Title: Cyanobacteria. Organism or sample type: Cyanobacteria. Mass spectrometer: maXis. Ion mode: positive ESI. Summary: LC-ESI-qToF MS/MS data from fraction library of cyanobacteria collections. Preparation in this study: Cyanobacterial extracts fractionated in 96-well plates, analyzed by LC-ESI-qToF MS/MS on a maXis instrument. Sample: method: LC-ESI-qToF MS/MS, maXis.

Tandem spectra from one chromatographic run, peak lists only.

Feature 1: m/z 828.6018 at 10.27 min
125.915 53
214.116 49
234.205 42
244.922 42
283.080 62
338.699 53
405.254 101
419.277 812
420.279 260
432.309 130
466.545 42
473.363 46
480.376 46
489.364 85
490.369 71
494.584 103
495.303 47
508.370 48
573.357 46
574.493 44
575.323 45
598.338 42
626.876 43
674.489 53
707.486 49
763.486 48
825.542 55
828.595 999

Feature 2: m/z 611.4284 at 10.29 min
181.041 105
242.933 130
243.175 75
244.092 98
249.188 74
254.189 74
273.227 75
278.209 144
325.153 93
335.237 74
336.927 74
381.021 84
402.292 74
434.318 79
441.764 107
474.945 90
476.911 91
477.376 74
479.012 79
506.586 77
530.082 95
574.493 77
605.436 77
608.488 112
608.692 82
609.354 75
609.424 86
611.422 999

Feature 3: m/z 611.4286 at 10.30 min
120.985 84
175.950 76
226.947 87
245.234 74
253.871 76
291.257 78
306.278 84
308.249 76
319.950 82
320.883 102
335.222 86
336.930 73
340.944 91
367.201 99
373.824 100
472.904 102
490.389 74
510.845 74
512.344 91
571.107 87
576.373 78
583.446 97
590.523 76
594.533 80
600.906 86
608.426 115
609.443 234
611.426 999

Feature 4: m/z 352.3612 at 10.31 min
142.120 443
216.926 454
309.102 477
314.192 465
336.352 511
350.188 999

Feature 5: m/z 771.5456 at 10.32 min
113.065 16
158.962 26
210.951 16
226.953 65
261.158 17
362.929 20
363.284 17
419.281 54
420.277 23
430.919 78
432.926 17
447.917 15
461.280 16
498.906 38
499.895 17
512.564 19
522.616 23
523.291 22
531.948 17
566.888 45
567.911 32
631.293 17
634.878 32
702.490 21
767.512 17
768.525 37
769.521 133
771.541 999

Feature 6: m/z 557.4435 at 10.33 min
159.122 99
175.114 90
181.081 83
201.056 90
226.954 110
277.195 108
281.141 99
315.191 83
356.907 97
358.664 90
403.374 81
414.941 110
420.880 85
446.352 108
465.276 92
472.273 81
488.293 92
489.865 90
539.423 115
540.190 108
548.570 99
554.373 137
554.433 128
554.542 92
554.870 159
555.366 110
555.583 81
557.440 999

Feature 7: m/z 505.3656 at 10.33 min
151.113 243
155.086 265
193.065 326
212.094 254
252.874 221
252.899 260
256.298 276
279.220 232
340.320 226
369.898 215
371.157 243
388.860 248
394.871 215
419.291 999
424.788 287
426.787 287
435.372 276
437.346 276
439.267 281
461.329 226
466.320 292
477.793 237
486.501 221
487.836 221
502.536 232
503.393 287
503.514 281
505.361 971

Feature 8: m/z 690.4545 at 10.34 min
147.111 36
151.061 39
163.992 37
185.135 56
200.954 41
304.275 36
336.918 37
337.144 38
356.294 39
357.243 59
398.269 50
413.292 35
420.889 36
433.766 39
434.240 76
436.242 85
437.246 35
462.284 47
513.370 37
545.990 37
558.456 36
576.362 37
586.139 37
642.488 66
646.840 39
654.452 56
688.512 80
690.448 999

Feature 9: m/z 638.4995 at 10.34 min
147.084 70
226.952 242
285.014 73
302.169 84
327.197 75
331.914 70
362.924 189
383.274 999
384.279 407
385.287 118
430.912 118
434.873 81
464.331 70
498.893 146
533.293 78
543.237 73
567.696 68
569.319 73
572.463 81
586.496 70
604.480 76
635.312 162
635.504 226
636.333 143
636.409 78
636.520 294
636.878 70
638.500 70

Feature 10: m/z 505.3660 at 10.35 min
117.054 349
153.169 380
158.968 380
184.890 999
215.086 349
268.071 396
270.309 349
284.298 412
288.921 325
301.177 325
312.307 325
313.324 373
337.305 380
356.249 325
360.324 373
388.845 761
404.305 404
419.288 579
428.280 333
438.249 349
440.163 333
488.393 325
502.377 428
502.540 349
503.312 436
503.353 404
503.396 317
505.360 840

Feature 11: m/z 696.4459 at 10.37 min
144.064 71
156.138 61
158.964 61
202.053 75
214.149 59
226.949 63
237.214 61
252.102 161
253.104 65
255.211 61
284.071 57
312.071 118
333.195 66
360.322 97
364.335 65
367.247 61
405.262 57
408.203 58
441.220 999
442.225 216
443.221 258
647.463 59
692.292 59
692.455 115
693.451 207
694.447 166
694.539 58
696.436 527

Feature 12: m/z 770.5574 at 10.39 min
146.121 80
158.971 102
226.952 199
285.236 68
362.930 102
365.175 80
374.265 75
385.289 202
405.254 80
413.261 75
419.279 130
430.915 197
463.312 74
472.783 82
498.899 122
522.591 78
566.889 93
582.888 68
634.882 211
635.869 90
638.487 74
643.535 68
702.867 75
724.581 71
725.337 69
767.517 186
768.498 134
770.549 999
